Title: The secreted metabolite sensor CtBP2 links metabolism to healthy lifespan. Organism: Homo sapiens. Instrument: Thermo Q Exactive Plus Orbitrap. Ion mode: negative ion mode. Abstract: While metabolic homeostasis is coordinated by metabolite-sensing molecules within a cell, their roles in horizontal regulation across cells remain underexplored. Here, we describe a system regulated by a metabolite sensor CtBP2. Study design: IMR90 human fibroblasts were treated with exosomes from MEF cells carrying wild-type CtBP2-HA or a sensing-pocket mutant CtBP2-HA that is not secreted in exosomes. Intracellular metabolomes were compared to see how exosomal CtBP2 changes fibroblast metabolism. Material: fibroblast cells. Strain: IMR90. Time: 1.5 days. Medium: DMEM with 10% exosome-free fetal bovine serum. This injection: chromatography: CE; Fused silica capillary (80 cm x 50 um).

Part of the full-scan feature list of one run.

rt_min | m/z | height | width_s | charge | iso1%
18.54 | 75.562 | 1.9e4 | 7 | - | -
18.56 | 76.970 | 1.8e4 | 2 | - | -
18.56 | 158.925 | 1.4e4 | 7 | - | -
18.60 | 76.970 | 1.7e4 | 3 | - | -
18.62 | 108.996 | 3.5e4 | 2 | - | -
18.62 | 96.960 | 8.1e3 | 3 | - | -
18.63 | 176.936 | 5.0e4 | 10 | - | -
18.64 | 108.996 | 4.0e4 | 7 | - | -
18.67 | 75.561 | 1.9e4 | 6 | - | -
18.67 | 158.925 | 1.3e4 | 24 | - | -
18.67 | 96.960 | 8.6e3 | 3 | - | -
18.67 | 80.963 | 6.3e3 | 16 | - | -
18.68 | 96.968 | 7.7e3 | 10 | - | -
18.70 | 76.970 | 1.8e4 | 10 | - | -
18.73 | 98.974 | 9.1e3 | 8 | - | -
18.73 | 96.960 | 7.6e3 | 3 | - | -
18.75 | 108.996 | 3.2e4 | 4 | - | -
18.79 | 174.947 | 4.4e4 | 11 | - | -
18.80 | 209.009 | 2.3e4 | 3 | - | -
18.81 | 108.996 | 3.8e4 | 10 | - | -
18.82 | 75.561 | 2.0e4 | 8 | - | -
18.84 | 76.970 | 1.8e4 | 6 | - | -
18.84 | 108.996 | 3.4e4 | 4 | - | -
18.85 | 98.974 | 9.2e3 | 6 | - | -
18.85 | 80.963 | 6.3e3 | 8 | - | -
18.89 | 174.947 | 3.9e4 | 3 | - | -
18.92 | 173.009 | 1.3e5 | 12 | - | -
18.93 | 104.001 | 1.6e4 | 11 | - | -
18.94 | 129.019 | 2.0e4 | 12 | - | -
18.95 | 94.981 | 4.7e4 | 7 | - | -
18.95 | 306.986 | 4.0e4 | 10 | 1 | 12
18.95 | 165.019 | 2.3e4 | 10 | 1 | 9
18.95 | 75.562 | 2.1e4 | 8 | - | -
18.95 | 76.970 | 1.7e4 | 5 | - | -
18.95 | 444.972 | 1.1e4 | 2 | - | -
18.95 | 85.029 | 1.0e4 | 12 | - | -
18.95 | 494.969 | 1.0e4 | 2 | - | -
18.95 | 174.012 | 8.1e3 | 12 | - | -
18.95 | 404.962 | 6.0e3 | 11 | - | -
18.96 | 209.009 | 1.2e5 | 10 | 1 | 10
18.99 | 176.936 | 5.0e4 | 5 | - | -
18.99 | 194.988 | 6.1e3 | 34 | - | -
19.00 | 555.994 | 6.0e3 | 16 | - | -
19.01 | 98.974 | 9.0e3 | 25 | - | -
19.04 | 176.936 | 5.1e4 | 2 | - | -
19.04 | 174.947 | 4.2e4 | 8 | - | -
19.04 | 76.970 | 1.8e4 | 7 | - | -
19.09 | 96.960 | 7.7e3 | 2 | - | -
19.10 | 76.970 | 1.8e4 | 2 | - | -
19.11 | 94.981 | 5.1e4 | 9 | - | -
19.11 | 174.947 | 4.3e4 | 5 | - | -
19.13 | 108.996 | 3.6e4 | 11 | - | -
19.17 | 76.970 | 1.8e4 | 5 | - | -
19.18 | 108.996 | 3.6e4 | 2 | - | -
19.18 | 75.562 | 2.0e4 | 18 | - | -
19.18 | 158.925 | 1.3e4 | 17 | - | -
19.18 | 555.994 | 5.6e3 | 9 | - | -
19.19 | 73.029 | 1.3e4 | 36 | - | -
19.22 | 176.936 | 5.3e4 | 15 | - | -
19.22 | 108.996 | 3.9e4 | 7 | - | -
19.23 | 76.970 | 1.8e4 | 7 | - | -
19.23 | 852.283 | 5.2e3 | 5 | - | -
19.25 | 484.950 | 5.4e3 | 10 | - | -
19.26 | 191.020 | 1.1e5 | 12 | 1 | 7
19.26 | 73.029 | 1.1e4 | 3 | - | -
19.28 | 386.973 | 1.6e4 | 12 | 1 | 9
19.28 | 288.996 | 1.1e4 | 12 | - | -
19.28 | 105.989 | 8.5e3 | 9 | - | -
19.33 | 73.029 | 1.3e4 | 9 | - | -
19.35 | 108.996 | 3.7e4 | 6 | - | -
19.37 | 176.936 | 4.7e4 | 8 | - | -
19.37 | 98.974 | 1.0e4 | 11 | - | -
19.38 | 94.981 | 5.1e4 | 15 | - | -
19.41 | 94.981 | 4.2e4 | 3 | - | -
19.41 | 158.925 | 1.4e4 | 17 | - | -
19.42 | 108.996 | 3.8e4 | 5 | - | -
19.43 | 96.960 | 8.0e3 | 3 | - | -
19.47 | 76.970 | 1.6e4 | 3 | - | -
19.50 | 174.947 | 4.7e4 | 22 | - | -
19.51 | 75.562 | 1.9e4 | 9 | - | -
19.54 | 76.970 | 1.7e4 | 4 | - | -
19.55 | 108.996 | 3.3e4 | 3 | - | -
19.60 | 76.970 | 1.8e4 | 6 | - | -
19.60 | 94.981 | 4.2e4 | 3 | - | -
19.61 | 108.996 | 3.7e4 | 7 | - | -
19.63 | 73.029 | 1.3e4 | 13 | - | -
19.64 | 75.562 | 2.0e4 | 18 | - | -
19.66 | 334.879 | 1.7e4 | 127 | - | -
19.67 | 80.963 | 6.2e3 | 4 | - | -
19.67 | 555.994 | 5.6e3 | 6 | - | -
19.67 | 76.970 | 1.9e4 | 3 | - | -
19.68 | 394.975 | 8.6e3 | 5 | - | -
19.69 | 108.996 | 3.4e4 | 6 | - | -
19.71 | 96.968 | 8.5e3 | 7 | - | -
19.71 | 96.959 | 6.3e3 | 5 | - | -
19.73 | 73.029 | 1.3e4 | 51 | - | -
19.75 | 78.958 | 6.2e3 | 11 | - | -
19.78 | 108.996 | 2.8e4 | 4 | - | -
19.80 | 94.981 | 5.0e4 | 15 | - | -
19.80 | 108.996 | 3.8e4 | 5 | - | -
19.80 | 76.970 | 1.9e4 | 10 | - | -
19.81 | 158.925 | 1.3e4 | 10 | - | -
19.82 | 176.936 | 5.2e4 | 28 | - | -
19.85 | 174.947 | 4.4e4 | 6 | - | -
19.86 | 98.974 | 9.2e3 | 8 | - | -
19.91 | 158.925 | 1.4e4 | 7 | - | -
19.95 | 96.960 | 1.0e4 | 3 | - | -
19.96 | 94.981 | 4.8e4 | 2 | - | -
19.96 | 174.947 | 4.5e4 | 4 | - | -
19.97 | 76.970 | 1.9e4 | 8 | - | -
20.01 | 108.996 | 3.7e4 | 5 | - | -
20.01 | 158.925 | 1.3e4 | 4 | - | -
20.01 | 96.971 | 7.7e3 | 6 | - | -
20.02 | 76.970 | 1.8e4 | 6 | - | -
20.02 | 80.963 | 6.1e3 | 25 | - | -
20.03 | 98.974 | 9.1e3 | 15 | - | -
20.05 | 108.996 | 3.6e4 | 5 | - | -
20.06 | 94.981 | 5.2e4 | 5 | - | -
20.07 | 158.925 | 1.2e4 | 14 | - | -
20.10 | 75.561 | 1.8e4 | 2 | - | -
20.14 | 75.562 | 2.0e4 | 12 | - | -
20.15 | 108.996 | 3.9e4 | 11 | - | -
20.16 | 176.936 | 5.4e4 | 17 | - | -
20.18 | 94.981 | 5.3e4 | 6 | - | -
20.18 | 76.970 | 1.7e4 | 7 | - | -
20.18 | 80.963 | 5.8e3 | 4 | - | -
20.22 | 98.974 | 9.3e3 | 6 | - | -
20.24 | 76.970 | 1.6e4 | 4 | - | -
20.24 | 94.981 | 5.2e4 | 6 | - | -
20.25 | 432.856 | 1.1e4 | 126 | - | -
20.26 | 80.963 | 6.9e3 | 11 | - | -
20.26 | 444.972 | 6.7e3 | 5 | - | -
20.27 | 414.845 | 8.7e3 | 127 | - | -
20.30 | 76.970 | 1.8e4 | 3 | - | -
20.34 | 176.936 | 4.9e4 | 8 | - | -
20.36 | 108.996 | 3.9e4 | 2 | - | -
20.37 | 75.562 | 1.9e4 | 10 | - | -
20.37 | 158.925 | 1.4e4 | 8 | - | -
20.39 | 176.936 | 4.7e4 | 2 | - | -
20.40 | 76.970 | 1.8e4 | 6 | - | -
20.44 | 98.974 | 9.9e3 | 9 | - | -
20.47 | 108.996 | 3.8e4 | 15 | - | -
20.50 | 377.025 | 1.8e5 | 2 | - | -
20.50 | 141.017 | 1.7e4 | 345 | - | -
20.50 | 191.020 | 1.3e4 | 3 | - | -
20.51 | 544.966 | 1.2e4 | 3 | 1 | 11
20.51 | 339.199 | 1.1e4 | 4 | - | -
20.52 | 283.264 | 3.9e4 | 5 | 1 | 17
20.52 | 75.562 | 2.6e4 | 15 | - | -
20.52 | 594.962 | 1.2e4 | 4 | - | -
20.52 | 656.963 | 5.1e3 | 2 | - | -
20.54 | 389.290 | 5.2e3 | 6 | - | -
20.55 | 108.996 | 3.8e4 | 7 | - | -
20.55 | 76.970 | 2.3e4 | 10 | - | -
20.56 | 94.981 | 5.0e4 | 18 | - | -
20.56 | 174.947 | 4.7e4 | 52 | - | -
20.56 | 98.974 | 9.8e3 | 8 | - | -
20.56 | 555.994 | 5.2e3 | 5 | - | -
20.57 | 158.925 | 1.4e4 | 12 | - | -
20.61 | 176.936 | 5.0e4 | 12 | - | -
20.65 | 80.963 | 6.5e3 | 16 | - | -
20.66 | 94.981 | 5.3e4 | 15 | - | -
20.69 | 98.974 | 9.3e3 | 9 | - | -
20.73 | 555.994 | 5.2e3 | 17 | - | -
20.74 | 158.925 | 1.3e4 | 17 | - | -
20.74 | 80.963 | 6.3e3 | 5 | - | -
20.77 | 75.562 | 2.1e4 | 11 | - | -
20.77 | 76.970 | 1.8e4 | 7 | - | -
20.81 | 76.970 | 1.7e4 | 3 | - | -
20.81 | 96.960 | 8.2e3 | 3 | - | -
20.83 | 98.974 | 9.6e3 | 11 | - | -
20.83 | 80.963 | 6.7e3 | 14 | - | -
20.88 | 176.936 | 5.4e4 | 34 | - | -
20.88 | 73.029 | 1.4e4 | 39 | - | -
20.88 | 76.970 | 1.6e4 | 6 | - | -
20.88 | 96.968 | 8.2e3 | 7 | - | -
20.95 | 75.562 | 2.0e4 | 3 | - | -
21.00 | 174.947 | 4.9e4 | 19 | - | -
21.01 | 158.925 | 1.4e4 | 11 | - | -
21.02 | 76.970 | 1.8e4 | 16 | - | -
21.06 | 108.996 | 3.8e4 | 7 | - | -
21.07 | 98.974 | 1.0e4 | 16 | - | -
21.10 | 555.994 | 6.1e3 | 5 | - | -
21.14 | 158.925 | 1.4e4 | 7 | - | -
21.19 | 75.562 | 2.2e4 | 10 | - | -
21.21 | 174.947 | 4.4e4 | 3 | - | -
21.22 | 76.970 | 1.8e4 | 4 | - | -
21.24 | 75.562 | 2.0e4 | 4 | - | -
21.29 | 176.936 | 5.5e4 | 20 | - | -
21.29 | 174.947 | 4.9e4 | 11 | - | -
21.29 | 75.562 | 2.5e4 | 7 | - | -
21.29 | 158.925 | 1.4e4 | 7 | - | -
21.29 | 98.974 | 9.5e3 | 8 | - | -
21.30 | 108.996 | 4.0e4 | 13 | - | -
21.30 | 76.970 | 1.7e4 | 5 | - | -
21.36 | 98.974 | 8.8e3 | 7 | - | -
21.37 | 76.970 | 1.8e4 | 2 | - | -
21.39 | 108.996 | 3.6e4 | 7 | - | -
21.39 | 96.960 | 9.0e3 | 6 | - | -
21.43 | 75.561 | 2.1e4 | 3 | - | -
